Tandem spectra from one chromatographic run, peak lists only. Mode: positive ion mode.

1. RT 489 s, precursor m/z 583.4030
117.092 2
175.134 1
267.163 2
337.116 2
558.026 2
580.388 3
581.300 2
581.362 2
581.403 1
583.402 100

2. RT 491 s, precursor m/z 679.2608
337.110 43
338.113 10
365.061 1
365.142 100
366.146 24
367.144 3
677.431 1
677.493 1

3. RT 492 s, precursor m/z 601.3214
177.031 3
179.071 13
197.082 2
259.038 16
315.102 38
316.105 5
443.188 4
445.200 2
471.184 10
472.187 2
499.250 12
500.254 3
501.266 5
527.247 17
528.250 5
545.259 16
546.261 4
601.321 100

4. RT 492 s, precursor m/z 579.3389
152.997 7
162.982 8
180.993 45
199.003 8
216.993 7
219.008 8
235.004 36
237.056 9
244.989 18
262.999 100
264.002 9
281.011 4
291.066 4
319.064 14
337.073 4
375.124 5
393.137 6
449.200 9

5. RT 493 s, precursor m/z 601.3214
177.032 2
179.070 11
259.039 14
315.102 37
316.106 5
427.196 2
443.189 4
445.205 2
471.183 10
472.185 2
499.252 10
500.255 3
501.267 4
527.247 15
528.251 4
545.258 16
546.262 4
601.322 100

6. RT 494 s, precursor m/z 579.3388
152.997 6
162.982 7
180.993 45
199.004 8
216.993 7
219.008 9
235.004 32
237.057 9
244.989 18
262.999 100
264.003 10
281.009 5
291.067 4
293.120 3
319.063 14
375.127 5
393.137 5
449.201 8

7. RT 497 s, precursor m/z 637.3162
147.117 6
239.051 7
295.116 3
325.207 15
337.030 25
337.117 11
338.033 4
393.094 41
394.096 6
449.153 3
469.123 7
525.126 3
525.188 37
526.196 9
581.253 100
582.255 28
583.264 6
637.315 41

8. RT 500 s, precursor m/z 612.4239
175.137 1
179.072 1
180.992 2
209.060 1
259.038 2
269.142 1
283.270 1
315.100 2
333.123 1
337.107 1
447.299 1
561.249 1
609.416 1
609.917 1
610.350 1
612.423 100

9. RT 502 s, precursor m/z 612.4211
175.136 1
179.072 1
180.992 2
259.034 1
267.157 1
269.141 2
275.034 1
283.271 1
315.102 3
331.101 2
333.112 1
337.113 1
389.176 2
417.243 1
609.336 2
609.415 2
609.901 1
612.423 100

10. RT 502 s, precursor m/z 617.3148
259.039 11
269.140 21
289.948 7
315.103 19
331.101 8
331.961 10
389.174 11
393.975 16
413.983 14
415.978 18
455.995 14
476.001 19
477.997 36
540.014 100
558.026 36
561.252 8
613.926 8
617.316 88

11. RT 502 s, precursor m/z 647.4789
337.110 100
338.114 8
365.140 1
644.415 1
645.438 1
647.479 37

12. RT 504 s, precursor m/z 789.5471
309.285 2
310.283 2
337.112 3
445.241 3
551.327 3
552.324 1
789.545 100

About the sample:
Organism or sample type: Homo sapiens
MS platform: maXis
Preparation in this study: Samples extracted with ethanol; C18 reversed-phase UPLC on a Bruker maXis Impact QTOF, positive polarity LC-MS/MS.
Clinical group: healthy late preterm infant
Method: C18 RP-UPLC maXis Impact positive mode
Material: skin swab
Accession: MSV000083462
